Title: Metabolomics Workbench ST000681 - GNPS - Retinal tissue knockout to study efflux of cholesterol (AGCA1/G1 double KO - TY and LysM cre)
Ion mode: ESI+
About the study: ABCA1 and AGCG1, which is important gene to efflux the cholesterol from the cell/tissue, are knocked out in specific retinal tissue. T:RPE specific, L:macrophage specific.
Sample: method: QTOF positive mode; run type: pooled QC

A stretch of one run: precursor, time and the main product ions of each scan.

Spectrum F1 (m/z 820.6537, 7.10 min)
#Peak m/z | relative abundance
184.074 | 0.14
385.276 | 0.03
579.529 | 0.04
601.519 | 0.07
679.568 | 0.17
725.512 | 0.11
762.601 | 1.00
784.585 | 0.59

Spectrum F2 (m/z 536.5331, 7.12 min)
#Peak m/z | relative abundance
252.265 | 0.02
253.271 | 0.03
254.276 | 0.02
264.268 | 0.20
265.273 | 0.37
266.275 | 0.22
271.276 | 0.01
282.281 | 0.03
283.284 | 0.06
284.287 | 0.03
506.520 | 0.02
518.523 | 0.08
536.527 | 1.00

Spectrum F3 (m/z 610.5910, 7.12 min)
#Peak m/z | relative abundance
59.062 | 0.09
252.268 | 0.04
253.272 | 0.03
254.284 | 0.01
264.269 | 0.24
265.271 | 0.41
266.274 | 0.19
282.278 | 0.04
283.284 | 0.03
284.289 | 0.03
506.513 | 0.02
518.522 | 0.09
518.554 | 0.01
534.525 | 0.01
536.532 | 1.00
610.589 | 0.18

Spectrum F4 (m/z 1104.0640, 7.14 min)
#Peak m/z | relative abundance
124.999 | 0.04
184.073 | 0.71
504.340 | 0.02
506.359 | 0.02
524.374 | 0.05
534.525 | 0.10
552.534 | 0.06
605.557 | 0.03
788.617 | 1.00
1104.075 | 0.03

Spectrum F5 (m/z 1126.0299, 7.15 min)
#Peak m/z | relative abundance
184.073 | 0.10
264.266 | 0.03
504.350 | 0.01
516.510 | 0.03
524.370 | 0.03
534.523 | 0.35
552.533 | 0.19
574.528 | 0.01
605.534 | 0.01
640.609 | 0.01
788.614 | 1.00
1103.881 | 0.02
1103.942 | 0.01
1104.068 | 0.13

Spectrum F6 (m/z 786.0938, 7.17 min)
#Peak m/z | relative abundance
124.999 | 0.01
184.073 | 0.67
185.076 | 0.05
337.274 | 0.09
339.288 | 0.27
364.259 | 0.01
365.303 | 0.03
390.277 | 0.13
392.293 | 0.04
462.301 | 0.01
587.541 | 0.14
710.549 | 0.01
728.560 | 1.00
762.601 | 0.02
784.573 | 0.02

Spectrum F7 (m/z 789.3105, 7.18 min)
#Peak m/z | relative abundance
86.097 | 0.03
124.999 | 0.07
184.072 | 1.00
184.856 | 0.03
184.961 | 0.04
185.075 | 0.30
505.346 | 0.02
524.369 | 0.03
525.373 | 0.04
606.554 | 0.02
786.646 | 0.03
787.105 | 0.15

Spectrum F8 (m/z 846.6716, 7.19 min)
#Peak m/z | relative abundance
184.073 | 0.15
788.617 | 1.00
789.622 | 0.08
846.672 | 0.24

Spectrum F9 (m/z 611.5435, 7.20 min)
#Peak m/z | relative abundance
147.020 | 0.04
147.117 | 0.08
159.080 | 0.08
197.131 | 0.03
205.041 | 0.05
213.162 | 0.05
215.143 | 0.16
223.052 | 0.53
225.068 | 0.06
241.062 | 0.14
243.172 | 0.08
271.205 | 0.31
279.115 | 1.00
281.130 | 0.03
287.024 | 0.06
297.124 | 0.18
305.033 | 0.09
335.177 | 0.17
343.086 | 0.18
361.097 | 0.11
381.065 | 0.03
399.149 | 0.03
417.159 | 0.07
437.128 | 0.06
493.190 | 0.10
549.254 | 0.05
605.318 | 0.60
611.540 | 0.17

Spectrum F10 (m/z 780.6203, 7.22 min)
#Peak m/z | relative abundance
294.316 | 0.03
307.300 | 0.03
387.290 | 0.57
388.293 | 0.37
389.296 | 0.26
392.292 | 0.23
393.297 | 0.17
394.299 | 0.09
510.300 | 0.02
511.303 | 0.03
512.306 | 0.02
637.556 | 0.52
638.559 | 0.11
639.565 | 1.00
760.570 | 0.02
762.568 | 0.02
778.100 | 0.02
778.578 | 0.38

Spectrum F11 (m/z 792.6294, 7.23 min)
#Peak m/z | relative abundance
184.073 | 0.10
185.076 | 0.04
186.077 | 0.04
187.081 | 0.01
341.305 | 0.01
387.288 | 0.02
388.291 | 0.04
389.297 | 0.03
392.291 | 0.01
393.294 | 0.02
394.294 | 0.01
637.554 | 0.02
638.559 | 0.01
639.563 | 0.12
651.534 | 0.42
734.570 | 0.03
774.543 | 0.01
780.585 | 0.30
790.095 | 0.01
792.622 | 1.00

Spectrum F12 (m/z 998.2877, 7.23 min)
#Peak m/z | relative abundance
184.072 | 0.07
185.077 | 0.03
186.078 | 0.03
355.070 | 0.02
371.103 | 0.03
429.085 | 0.01
445.117 | 0.02
639.566 | 0.01
651.537 | 0.51
734.569 | 0.03
780.582 | 0.05
792.528 | 0.08
792.628 | 1.00
810.603 | 0.02
998.289 | 0.14

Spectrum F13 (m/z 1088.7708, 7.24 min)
#Peak m/z | relative abundance
184.073 | 0.06
355.071 | 0.01
371.101 | 0.01
429.088 | 0.01
445.122 | 0.01
503.109 | 0.01
651.530 | 0.10
780.577 | 0.01
792.544 | 0.05
792.626 | 0.23
810.609 | 0.01
963.240 | 0.01
998.291 | 0.08
1088.768 | 1.00

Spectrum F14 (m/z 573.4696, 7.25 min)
#Peak m/z | relative abundance
59.063 | 0.04
143.016 | 0.32
161.026 | 0.06
329.215 | 0.46
347.226 | 0.04
515.285 | 0.02
515.411 | 1.00
532.443 | 0.23
532.492 | 0.01
573.464 | 0.01

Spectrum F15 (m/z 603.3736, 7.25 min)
#Peak m/z | relative abundance
143.016 | 0.11
161.028 | 0.04
179.032 | 0.02
329.215 | 0.51
347.226 | 0.07
497.355 | 0.01
515.414 | 1.00
532.396 | 0.02
532.439 | 0.25
573.439 | 0.05
573.461 | 0.03
573.488 | 0.04

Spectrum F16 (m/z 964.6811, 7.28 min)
#Peak m/z | relative abundance
184.073 | 0.16
862.634 | 0.50
961.599 | 0.01
964.682 | 1.00

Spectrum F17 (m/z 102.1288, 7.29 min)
#Peak m/z | relative abundance
57.073 | 0.01
58.067 | 0.03
60.047 | 0.75
60.084 | 0.32
72.083 | 0.01
74.096 | 0.02
102.129 | 1.00

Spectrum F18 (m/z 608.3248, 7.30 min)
#Peak m/z | relative abundance
147.117 | 0.02
223.052 | 0.01
224.053 | 0.01
225.057 | 0.01
235.051 | 0.05
264.269 | 0.02
265.275 | 0.01
272.209 | 0.02
273.211 | 0.01
279.115 | 0.02
280.118 | 0.04
281.120 | 0.04
282.125 | 0.02
291.115 | 0.05
301.139 | 0.12
329.167 | 0.02
335.175 | 0.01
336.181 | 0.04
337.184 | 0.05
338.186 | 0.02
441.290 | 0.02
478.389 | 0.02
479.271 | 0.02
535.335 | 0.96
535.530 | 0.03
552.262 | 0.01
608.326 | 1.00

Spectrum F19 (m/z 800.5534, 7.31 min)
#Peak m/z | relative abundance
184.072 | 0.13
185.075 | 0.01
264.270 | 0.01
265.271 | 0.02
413.311 | 0.01
577.585 | 0.01
578.582 | 0.04
605.552 | 1.00
617.564 | 0.01
657.568 | 0.02
658.582 | 0.01
659.581 | 0.07
740.632 | 0.09
741.551 | 0.01
757.501 | 0.01
757.534 | 0.01
758.577 | 0.28

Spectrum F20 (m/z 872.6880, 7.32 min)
#Peak m/z | relative abundance
184.073 | 0.15
219.174 | 0.01
605.551 | 0.05
633.579 | 0.02
655.569 | 0.03
677.545 | 0.16
760.584 | 0.16
775.529 | 0.10
789.609 | 0.01
800.579 | 0.05
800.656 | 0.03
814.633 | 0.94
818.571 | 1.00
872.686 | 0.27

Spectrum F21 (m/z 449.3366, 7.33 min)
#Peak m/z | relative abundance
59.063 | 0.75
149.024 | 1.00
205.099 | 0.01
209.086 | 0.02
219.058 | 0.02
279.163 | 0.02
301.139 | 0.06
413.271 | 0.75
413.333 | 0.02
413.371 | 0.01
449.341 | 0.20

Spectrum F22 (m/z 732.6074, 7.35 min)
#Peak m/z | relative abundance
131.085 | 0.01
145.101 | 0.01
157.104 | 0.02
159.117 | 0.01
169.101 | 0.01
171.115 | 0.01
184.072 | 0.05
185.132 | 0.02
201.164 | 0.01
209.133 | 0.01
211.150 | 0.01
213.162 | 0.01
215.181 | 0.01
223.148 | 0.02
227.181 | 0.02
239.239 | 0.02
257.248 | 0.03
269.228 | 0.02
293.227 | 0.06
311.237 | 0.07
313.275 | 1.00
385.274 | 0.20
623.505 | 0.11
624.605 | 0.03
641.516 | 0.14
658.540 | 0.55

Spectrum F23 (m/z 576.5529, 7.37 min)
#Peak m/z | relative abundance
89.058 | 0.04
133.085 | 0.18
149.026 | 0.01
151.097 | 0.05
177.110 | 0.01
177.121 | 0.01
195.120 | 0.70
279.171 | 0.01
280.168 | 0.05
281.163 | 0.06
363.305 | 0.06
377.319 | 0.07
377.340 | 0.05
576.553 | 1.00

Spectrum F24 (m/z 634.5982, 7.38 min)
#Peak m/z | relative abundance
215.141 | 0.02
223.051 | 0.06
239.150 | 0.02
241.062 | 0.02
243.174 | 0.01
271.206 | 0.05
279.113 | 0.19
297.126 | 0.03
335.178 | 0.11
343.088 | 0.02
437.126 | 0.01
493.187 | 0.02
549.258 | 0.01
588.527 | 0.23
604.507 | 0.03
605.317 | 1.00
605.508 | 0.04
605.550 | 0.02
634.602 | 0.09

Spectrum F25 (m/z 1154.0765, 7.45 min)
#Peak m/z | relative abundance
184.073 | 0.03
548.536 | 0.01
566.557 | 0.01
588.533 | 0.24
679.474 | 0.01
703.560 | 0.05
784.531 | 0.01
786.598 | 0.04
788.610 | 0.03
801.543 | 0.04
802.632 | 1.00
827.626 | 0.01
844.582 | 0.60
1154.075 | 0.25

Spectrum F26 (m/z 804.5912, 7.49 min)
#Peak m/z | relative abundance
184.072 | 0.03
307.300 | 0.01
364.264 | 0.01
385.274 | 0.02
392.291 | 0.09
413.305 | 0.22
414.269 | 0.02
536.317 | 0.02
565.554 | 0.03
587.540 | 0.01
607.513 | 0.01
629.545 | 0.03
663.572 | 0.07
711.528 | 0.17
744.509 | 0.02
746.603 | 0.01
748.530 | 0.05
748.620 | 0.21
770.605 | 0.68
804.598 | 1.00

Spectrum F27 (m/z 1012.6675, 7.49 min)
#Peak m/z | relative abundance
184.072 | 0.02
385.279 | 0.02
392.292 | 0.09
413.306 | 0.21
414.268 | 0.02
536.317 | 0.02
663.572 | 0.07
711.532 | 0.05
744.512 | 0.02
748.537 | 0.05
748.625 | 0.06
770.604 | 0.22
804.600 | 1.00
953.600 | 0.01
1012.677 | 0.22

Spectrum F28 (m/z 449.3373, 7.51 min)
#Peak m/z | relative abundance
59.063 | 0.23
121.027 | 0.02
149.023 | 1.00
167.033 | 0.07
279.159 | 0.06
391.285 | 0.19
449.337 | 0.07

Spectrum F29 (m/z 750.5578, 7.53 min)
#Peak m/z | relative abundance
88.113 | 0.10
184.072 | 0.01
721.509 | 0.30
748.167 | 0.02
750.559 | 1.00

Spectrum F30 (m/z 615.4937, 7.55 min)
#Peak m/z | relative abundance
245.226 | 0.01
257.248 | 0.01
263.240 | 0.02
311.269 | 0.01
313.273 | 0.36
337.275 | 0.33
339.294 | 0.03
550.628 | 1.00
575.503 | 0.54
593.511 | 0.04
610.537 | 0.38
615.502 | 0.59

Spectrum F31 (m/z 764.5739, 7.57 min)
#Peak m/z | relative abundance
101.108 | 0.01
102.128 | 0.14
184.072 | 0.02
439.205 | 0.01
495.266 | 0.04
551.325 | 0.04
579.532 | 0.01
607.393 | 0.05
623.502 | 0.01
663.455 | 0.10
666.462 | 0.01
683.503 | 0.02
685.438 | 0.54
726.539 | 0.12
762.139 | 0.01
764.576 | 1.00

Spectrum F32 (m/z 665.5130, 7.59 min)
#Peak m/z | relative abundance
266.284 | 0.04
284.295 | 0.12
384.138 | 0.03
385.148 | 0.02
439.195 | 0.02
440.206 | 0.11
441.212 | 0.10
495.265 | 0.06
496.267 | 0.39
497.271 | 0.52
532.538 | 0.03
550.557 | 0.42
551.331 | 0.04
552.331 | 0.29
553.334 | 0.60
568.565 | 0.50
608.390 | 0.25
609.399 | 1.00
663.347 | 0.03

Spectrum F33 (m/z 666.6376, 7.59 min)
#Peak m/z | relative abundance
284.296 | 0.02
311.293 | 0.22
383.252 | 0.02
384.140 | 0.03
384.158 | 0.02
439.204 | 0.06
440.206 | 0.16
441.211 | 0.18
495.266 | 0.10
496.268 | 0.55
497.271 | 0.79
498.275 | 0.04
550.558 | 0.18
551.323 | 0.04
552.332 | 0.31
553.332 | 0.80
554.336 | 0.08
568.565 | 0.21
607.392 | 0.02
608.396 | 0.19
609.398 | 1.00
610.397 | 0.15
666.638 | 0.97

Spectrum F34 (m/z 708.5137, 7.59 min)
#Peak m/z | relative abundance
311.296 | 0.23
384.147 | 0.03
439.197 | 0.02
440.208 | 0.05
441.210 | 0.05
495.270 | 0.03
496.270 | 0.16
497.270 | 0.24
498.282 | 0.05
550.552 | 0.05
551.327 | 0.04
552.331 | 0.11
553.336 | 0.26
554.335 | 0.07
566.566 | 0.02
567.561 | 0.14
568.556 | 0.04
607.395 | 0.04
608.397 | 0.05
608.424 | 0.02
609.393 | 0.32
610.397 | 0.11
663.459 | 0.09
665.471 | 1.00
665.518 | 0.36
666.507 | 0.95
666.637 | 0.63
708.513 | 0.34

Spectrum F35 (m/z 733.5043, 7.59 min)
#Peak m/z | relative abundance
71.062 | 0.11
311.298 | 0.13
340.293 | 0.06
341.292 | 0.05
441.212 | 0.05
495.269 | 0.05
496.270 | 0.11
497.274 | 0.19
498.267 | 0.04
551.335 | 0.04
552.328 | 0.06
553.336 | 0.20
554.330 | 0.06
566.562 | 0.05
567.563 | 0.28
568.572 | 0.04
592.577 | 0.22
607.389 | 0.12
609.398 | 0.25
610.387 | 0.04
610.413 | 0.06
663.453 | 0.13
665.459 | 1.00
666.508 | 0.92
666.638 | 0.53
708.513 | 0.52
708.575 | 0.21
733.509 | 0.41

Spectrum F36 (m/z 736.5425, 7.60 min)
#Peak m/z | relative abundance
74.098 | 0.09
184.071 | 0.08
185.078 | 0.03
311.292 | 0.04
340.294 | 0.04
341.298 | 0.04
393.292 | 0.03
495.275 | 0.03
496.273 | 0.05
497.270 | 0.07
552.329 | 0.06
553.340 | 0.06
567.564 | 0.11
568.567 | 0.04
591.571 | 0.03
592.574 | 0.20
609.400 | 0.14
663.452 | 0.07
665.469 | 0.30
665.513 | 0.14
666.513 | 0.29
666.637 | 0.23
708.523 | 0.20
708.573 | 0.02
708.593 | 0.03
733.508 | 0.22
733.584 | 0.54
736.549 | 1.00

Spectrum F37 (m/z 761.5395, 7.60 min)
#Peak m/z | relative abundance
184.073 | 0.09
185.077 | 0.02
592.573 | 0.01
663.451 | 0.02
665.464 | 0.01
733.508 | 0.02
733.570 | 0.02
733.603 | 0.01
736.548 | 0.10
751.563 | 1.00

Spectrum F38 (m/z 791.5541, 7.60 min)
#Peak m/z | relative abundance
184.073 | 1.00
185.076 | 0.19
736.553 | 0.06
751.566 | 0.54
761.591 | 0.39
789.109 | 0.08

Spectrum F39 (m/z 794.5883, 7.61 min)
#Peak m/z | relative abundance
132.138 | 0.03
184.074 | 0.27
185.077 | 0.04
653.546 | 0.02
751.561 | 0.01
791.637 | 1.00

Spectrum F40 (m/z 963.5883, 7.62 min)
#Peak m/z | relative abundance
184.074 | 0.14
301.142 | 0.02
651.535 | 0.45
685.436 | 0.23
754.542 | 0.02
790.633 | 1.00
792.554 | 0.24
813.682 | 0.49
848.526 | 0.01
848.649 | 0.42
963.581 | 0.20

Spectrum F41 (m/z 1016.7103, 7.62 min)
#Peak m/z | relative abundance
184.073 | 0.11
301.140 | 0.03
630.562 | 0.01
651.531 | 0.33
685.434 | 0.57
754.529 | 0.01
790.635 | 0.83
792.556 | 0.18
795.682 | 0.01
811.070 | 0.01
813.620 | 0.05
813.680 | 0.39
848.539 | 0.02
848.618 | 0.17
848.664 | 0.19
963.585 | 0.21
963.728 | 0.09
963.784 | 0.01
963.880 | 0.01
1016.718 | 1.00

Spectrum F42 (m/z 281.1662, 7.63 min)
#Peak m/z | relative abundance
57.072 | 0.02
58.075 | 0.01
65.040 | 0.02
121.029 | 0.07
122.030 | 0.06
123.031 | 0.06
149.023 | 0.56
150.026 | 0.86
151.028 | 1.00
205.081 | 0.01
205.094 | 0.01
206.089 | 0.06
207.093 | 0.10
239.145 | 0.02
281.166 | 0.06

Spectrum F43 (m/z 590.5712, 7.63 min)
#Peak m/z | relative abundance
89.058 | 0.02
121.027 | 0.01
122.033 | 0.01
123.029 | 0.02
123.039 | 0.01
133.086 | 0.08
149.023 | 0.51
150.026 | 0.74
151.027 | 1.00
168.049 | 0.01
177.108 | 0.02
191.076 | 0.01
195.122 | 0.26
205.078 | 0.04
206.092 | 0.05
207.091 | 0.11
210.081 | 0.02
281.154 | 0.04
281.175 | 0.05
377.317 | 0.01
377.333 | 0.01
391.336 | 0.04
573.409 | 0.04
590.569 | 0.52

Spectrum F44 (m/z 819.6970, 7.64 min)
#Peak m/z | relative abundance
146.981 | 0.01
184.072 | 0.11
185.076 | 0.01
607.564 | 0.03
626.584 | 0.02
627.535 | 0.03
629.544 | 0.11
750.577 | 0.05
753.540 | 0.16
761.588 | 0.03
790.631 | 0.08
809.651 | 0.22
812.537 | 0.01
812.616 | 1.00

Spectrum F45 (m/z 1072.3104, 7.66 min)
#Peak m/z | relative abundance
184.073 | 0.02
299.061 | 0.04
355.071 | 0.11
359.029 | 0.02
371.102 | 0.12
429.089 | 0.09
445.123 | 0.10
503.107 | 0.04
602.550 | 0.08
652.600 | 0.09
664.446 | 0.02
665.455 | 0.02
695.503 | 0.07
753.544 | 0.01
776.583 | 0.10
776.610 | 0.09
809.640 | 0.02
812.617 | 0.14
819.675 | 0.10
820.554 | 0.18
835.664 | 1.00
866.663 | 0.31
880.515 | 0.10
880.574 | 0.04
880.630 | 0.02
880.710 | 0.03
1037.271 | 0.09
1072.315 | 0.70

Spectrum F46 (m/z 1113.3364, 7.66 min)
#Peak m/z | relative abundance
59.062 | 0.02
299.061 | 0.04
355.071 | 0.12
359.028 | 0.04
371.101 | 0.14
429.089 | 0.10
445.120 | 0.09
503.109 | 0.05
519.142 | 0.03
602.551 | 0.03
652.598 | 0.06
695.507 | 0.03
776.592 | 0.11
809.662 | 0.02
812.614 | 0.07
819.650 | 0.03
819.693 | 0.04
820.548 | 0.10
835.664 | 0.54
866.669 | 0.21
880.495 | 0.03
880.630 | 0.02
880.673 | 0.03
1037.280 | 0.10
1072.307 | 1.00
1072.658 | 0.02
1072.745 | 0.04
1113.338 | 0.33

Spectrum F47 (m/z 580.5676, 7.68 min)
#Peak m/z | relative abundance
250.251 | 0.03
252.268 | 0.02
264.268 | 0.14
278.282 | 0.01
282.280 | 0.07
292.302 | 0.02
299.306 | 0.02
300.193 | 0.02
301.140 | 1.00
302.145 | 0.09
309.330 | 0.02
310.310 | 0.04
393.295 | 0.03
515.420 | 0.02
532.529 | 0.09
532.557 | 0.03
544.543 | 0.03
560.775 | 0.01
562.555 | 0.34
565.499 | 0.01
565.569 | 0.25
580.563 | 0.17

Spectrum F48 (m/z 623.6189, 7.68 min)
#Peak m/z | relative abundance
59.063 | 0.08
151.092 | 0.02
250.252 | 0.06
252.271 | 0.03
264.268 | 0.34
268.269 | 0.02
282.282 | 0.10
292.299 | 0.06
299.309 | 0.03
301.141 | 1.00
302.144 | 0.21
309.332 | 0.03
310.313 | 0.07
313.145 | 0.02
327.339 | 0.02
393.294 | 0.02
532.533 | 0.13
544.550 | 0.04
562.555 | 0.57
565.293 | 0.02
565.449 | 0.02
565.567 | 0.23
579.293 | 0.09
579.535 | 0.12
580.295 | 0.05
580.521 | 0.05
580.553 | 0.23
623.623 | 0.27

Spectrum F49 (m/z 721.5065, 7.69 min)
#Peak m/z | relative abundance
59.063 | 0.08
289.254 | 0.01
313.272 | 0.04
363.290 | 0.05
383.139 | 0.01
439.201 | 0.04
495.266 | 0.20
551.326 | 0.22
562.559 | 0.02
580.534 | 0.05
601.520 | 0.09
607.389 | 0.28
619.531 | 0.07
623.622 | 0.01
636.559 | 0.10
663.454 | 0.75
680.477 | 0.09
721.507 | 1.00

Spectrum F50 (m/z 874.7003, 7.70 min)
#Peak m/z | relative abundance
184.072 | 0.12
365.305 | 0.04
385.271 | 0.13
391.279 | 0.03
392.292 | 0.03
413.262 | 0.03
413.282 | 0.02
414.267 | 0.04
420.324 | 0.07
508.282 | 0.02
591.570 | 0.08
615.577 | 0.03
657.585 | 0.06
663.453 | 0.05
663.572 | 0.06
721.502 | 0.11
721.533 | 0.05
732.598 | 0.11
756.576 | 0.33
761.542 | 0.09
798.547 | 0.08
798.606 | 0.07
798.694 | 0.02
804.255 | 0.02
804.485 | 0.02
804.588 | 1.00
816.648 | 0.82
874.697 | 0.37

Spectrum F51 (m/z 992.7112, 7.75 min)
#Peak m/z | relative abundance
184.073 | 0.14
806.605 | 0.04
816.648 | 0.43
863.694 | 0.01
989.546 | 0.01
992.709 | 1.00
